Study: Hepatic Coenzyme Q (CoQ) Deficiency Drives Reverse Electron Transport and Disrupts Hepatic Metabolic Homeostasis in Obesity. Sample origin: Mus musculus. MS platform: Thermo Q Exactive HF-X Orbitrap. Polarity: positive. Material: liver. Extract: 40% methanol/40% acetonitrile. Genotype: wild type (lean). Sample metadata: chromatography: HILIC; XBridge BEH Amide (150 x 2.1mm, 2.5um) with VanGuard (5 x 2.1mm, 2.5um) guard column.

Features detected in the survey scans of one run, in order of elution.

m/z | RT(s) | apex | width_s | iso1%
129.066 | 465 | 5.2e4 | 14 | -
407.111 | 465 | 5.1e4 | 11 | -
250.942 | 465 | 4.5e4 | 20 | -
245.107 | 465 | 4.4e4 | 14 | -
971.142 | 465 | 3.5e4 | 6 | -
252.940 | 465 | 3.5e4 | 27 | -
282.009 | 465 | 2.8e4 | 11 | -
342.031 | 465 | 2.6e4 | 11 | -
457.162 | 465 | 2.5e4 | 8 | -
288.916 | 465 | 2.5e4 | 11 | -
334.138 | 465 | 2.3e4 | 11 | -
243.134 | 465 | 2.2e4 | 14 | -
172.072 | 465 | 1.9e4 | 16 | -
292.127 | 465 | 1.8e4 | 13 | -
357.995 | 465 | 1.7e4 | 10 | -
475.084 | 466 | 2.1e5 | 7 | -
176.993 | 466 | 2.0e5 | 8 | -
497.065 | 466 | 1.7e5 | 8 | 11
690.140 | 466 | 1.3e5 | 6 | -
712.122 | 466 | 1.2e5 | 6 | -
314.031 | 466 | 1.1e5 | 8 | -
734.104 | 466 | 1.0e5 | 8 | 20
254.011 | 466 | 8.7e4 | 8 | -
173.021 | 466 | 8.6e4 | 8 | -
615.585 | 466 | 7.4e4 | 6 | -
668.158 | 466 | 7.4e4 | 6 | -
98.985 | 466 | 6.8e4 | 8 | -
604.593 | 466 | 6.3e4 | 6 | -
723.113 | 466 | 5.5e4 | 6 | -
593.602 | 466 | 5.3e4 | 6 | -
275.992 | 466 | 5.1e4 | 11 | -
276.001 | 466 | 4.7e4 | 10 | -
186.088 | 466 | 4.4e4 | 7 | -
295.037 | 466 | 4.4e4 | 8 | -
198.975 | 466 | 4.0e4 | 8 | -
469.067 | 466 | 3.8e4 | 6 | -
491.049 | 466 | 3.5e4 | 6 | -
272.021 | 466 | 2.9e4 | 8 | -
220.035 | 466 | 2.8e4 | 7 | -
164.930 | 466 | 1.9e4 | 8 | -
395.196 | 466 | 1.8e4 | 8 | -
359.125 | 468 | 1.6e5 | 12 | -
400.133 | 468 | 8.1e4 | 7 | 31
430.162 | 468 | 8.1e4 | 11 | -
288.144 | 468 | 7.6e4 | 8 | -
378.151 | 468 | 6.1e4 | 10 | -
386.125 | 468 | 6.0e4 | 12 | -
242.115 | 468 | 5.0e4 | 6 | -
336.013 | 468 | 4.7e4 | 10 | -
401.215 | 468 | 4.1e4 | 10 | -
264.098 | 468 | 3.9e4 | 6 | -
291.155 | 468 | 3.5e4 | 12 | -
217.061 | 468 | 3.0e4 | 7 | -
501.199 | 468 | 2.9e4 | 10 | -
283.084 | 468 | 2.8e4 | 12 | -
263.056 | 468 | 2.8e4 | 13 | -
231.068 | 468 | 2.5e4 | 12 | -
90.056 | 468 | 2.1e4 | 29 | -
447.051 | 468 | 2.0e4 | 7 | -
302.206 | 468 | 1.9e4 | 77 | -
470.035 | 468 | 1.7e4 | 7 | -
248.095 | 469 | 1.6e5 | 10 | 12
172.061 | 469 | 1.6e5 | 12 | -
365.106 | 469 | 1.3e5 | 12 | 13
302.160 | 469 | 7.2e4 | 8 | -
281.049 | 469 | 6.5e4 | 12 | -
288.088 | 469 | 5.5e4 | 22 | -
476.052 | 469 | 4.1e4 | 10 | -
228.027 | 469 | 2.7e4 | 8 | -
287.092 | 469 | 2.3e4 | 15 | -
400.036 | 469 | 2.2e4 | 7 | -
330.098 | 469 | 2.1e4 | 12 | -
263.038 | 469 | 1.7e4 | 13 | -
239.014 | 471 | 1.9e5 | 8 | -
293.085 | 471 | 5.2e4 | 5 | -
239.002 | 471 | 5.1e4 | 8 | -
381.080 | 471 | 3.2e4 | 12 | -
274.024 | 471 | 3.1e4 | 11 | -
234.035 | 471 | 2.2e4 | 12 | -
134.081 | 471 | 2.1e4 | 5 | -
348.086 | 471 | 1.9e4 | 10 | -
422.018 | 471 | 1.9e4 | 5 | -
252.078 | 471 | 1.8e4 | 11 | -
449.338 | 471 | 1.7e4 | 27 | -
277.072 | 471 | 1.6e4 | 13 | -
184.980 | 475 | 1.5e5 | 8 | -
162.998 | 475 | 8.8e4 | 7 | -
224.973 | 475 | 6.7e4 | 8 | -
290.944 | 475 | 3.8e4 | 7 | -
198.008 | 475 | 3.6e4 | 8 | -
217.155 | 475 | 3.5e4 | 8 | -
194.079 | 475 | 3.3e4 | 26 | -
238.984 | 475 | 2.5e4 | 10 | -
260.966 | 475 | 2.2e4 | 5 | -
324.989 | 475 | 2.2e4 | 5 | -
130.967 | 475 | 2.0e4 | 42 | -
284.927 | 475 | 2.0e4 | 5 | -
390.892 | 475 | 1.7e4 | 6 | -
155.043 | 476 | 1.2e5 | 12 | -
322.107 | 476 | 1.2e5 | 10 | 17
